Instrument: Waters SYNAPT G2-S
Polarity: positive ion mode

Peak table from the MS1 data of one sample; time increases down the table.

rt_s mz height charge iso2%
833 192.084 3.9e2 - -
833 191.102 3.9e2 - -
833 313.214 3.6e2 - -
833 208.117 3.2e2 - -
835 661.497 4.6e2 - -
835 678.460 4.6e2 - -
835 136.068 4.4e2 - -
835 735.540 4.2e2 - -
835 539.930 3.1e2 - -
837 752.619 4.9e2 - -
837 391.289 4.6e2 - -
837 397.300 4.2e2 - -
837 399.331 4.2e2 - -
837 230.244 3.3e2 - -
837 96.048 3.0e2 - -
839 785.310 4.3e2 - -
839 332.333 3.6e2 - -
839 351.102 3.3e2 - -
841 206.101 5.2e2 - -
841 93.038 4.6e2 - -
841 230.136 4.3e2 - -
841 179.103 4.2e2 - -
841 232.151 3.9e2 - -
843 748.583 5.1e2 - -
843 214.249 4.8e2 - -
843 200.090 4.7e2 - -
843 373.190 3.9e2 - -
843 192.143 2.8e2 - -
846 459.281 5.2e2 - -
846 193.141 5.0e2 - -
846 132.049 3.9e2 - -
846 714.610 2.8e2 - -
848 905.762 5.2e2 - -
848 661.519 5.0e2 - -
848 733.589 4.9e2 - -
848 256.261 4.9e2 - -
848 689.500 4.5e2 - -
848 114.084 4.0e2 - -
848 684.603 3.4e2 - -
848 256.129 2.6e2 - -
848 815.669 2.6e2 - -
850 273.166 4.8e2 - -
850 721.552 4.5e2 - -
850 350.257 4.4e2 - -
850 679.499 3.8e2 - -
850 309.186 3.7e2 - -
852 607.382 4.5e2 - -
852 613.073 4.3e2 - -
852 707.509 4.1e2 - -
852 127.080 3.8e2 - -
852 154.128 3.6e2 - -
852 201.108 3.6e2 - -
852 702.522 3.0e2 - -
854 814.669 4.7e2 - -
854 731.608 3.7e2 - -
854 220.113 3.6e2 - -
854 661.531 3.3e2 - -
854 285.241 2.9e2 - -
854 700.600 2.6e2 - -
858 166.128 5.1e2 - -
858 112.088 5.0e2 - -
858 790.638 4.4e2 - -
858 162.073 4.4e2 - -
858 901.726 4.1e2 - -
858 694.055 3.8e2 - -
858 184.884 3.3e2 - -
858 432.288 2.9e2 - -
860 146.992 5.0e2 - -
860 748.594 4.5e2 - -
860 946.246 4.3e2 - -
860 801.603 3.8e2 - -
860 455.322 3.8e2 - -
860 763.595 3.2e2 - -
860 793.560 3.2e2 - -
861 274.872 4.1e2 - -
861 133.080 3.8e2 - -
861 789.618 3.2e2 - -
861 704.518 3.0e2 - -
862 948.240 4.7e2 - -
862 731.550 4.4e2 - -
862 222.132 3.3e2 - -
863 284.822 5.3e2 - -
863 451.180 5.2e2 - -
863 636.515 4.6e2 - -
863 142.091 4.3e2 - -
863 355.288 4.0e2 - -
863 226.949 3.2e2 - -
863 174.932 3.1e2 - -
863 745.619 3.1e2 - -
863 233.072 3.0e2 - -
865 506.199 5.2e2 - -
865 932.807 5.2e2 - -
865 476.177 5.1e2 - -
865 381.183 4.5e2 - -
865 599.460 4.4e2 - -
865 394.880 4.1e2 - -
865 114.095 4.0e2 - -
865 902.734 3.9e2 - -
865 813.631 3.5e2 - -
865 490.223 3.3e2 - -
